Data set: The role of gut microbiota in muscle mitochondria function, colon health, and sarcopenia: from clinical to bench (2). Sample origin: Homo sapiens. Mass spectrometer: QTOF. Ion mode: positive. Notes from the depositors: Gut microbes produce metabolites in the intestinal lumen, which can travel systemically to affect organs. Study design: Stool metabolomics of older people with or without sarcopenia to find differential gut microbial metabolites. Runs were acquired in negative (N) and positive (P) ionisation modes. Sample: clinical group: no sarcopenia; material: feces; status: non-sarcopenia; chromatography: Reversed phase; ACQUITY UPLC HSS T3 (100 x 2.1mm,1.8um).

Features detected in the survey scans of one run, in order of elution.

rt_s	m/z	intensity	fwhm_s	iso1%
508	446.264	8.6e2	4	-
509	298.246	3.1e2	22	-
509	473.324	2.9e2	3	-
509	468.368	1.4e3	3	-
509	454.293	7.6e2	3	-
509	89.060	3.2e2	3	-
509	591.316	2.5e2	4	-
510	392.254	9.3e2	3	33
510	340.284	2.6e2	2	-
511	437.193	1.2e3	3	-
512	101.950	9.7e2	17	-
512	81.070	3.1e2	20	-
513	338.968	3.6e2	8	-
513	414.336	4.1e2	3	-
513	130.160	3.8e2	17	-
514	351.214	3.5e2	16	-
514	98.962	2.8e2	4	-
515	180.979	1.3e3	16	-
515	263.237	3.6e2	3	-
515	515.334	7.1e2	14	-
516	541.280	6.9e2	6	-
516	157.017	6.7e2	19	-
516	262.982	6.1e2	18	-
516	309.205	3.0e2	4	-
516	457.330	4.4e2	17	-
516	475.341	4.2e2	17	-
516	328.248	3.7e2	9	-
516	320.228	3.7e2	8	-
517	462.298	6.9e2	3	-
517	366.298	6.5e2	3	-
517	344.316	6.0e2	3	-
517	142.976	5.7e2	18	-
517	321.240	5.0e2	42	-
517	333.203	4.5e2	37	-
517	158.964	2.7e2	5	-
518	453.379	1.2e3	4	47
518	337.235	7.6e2	34	-
518	157.974	6.9e2	43	-
518	457.367	6.0e2	3	-
518	107.967	5.6e2	17	-
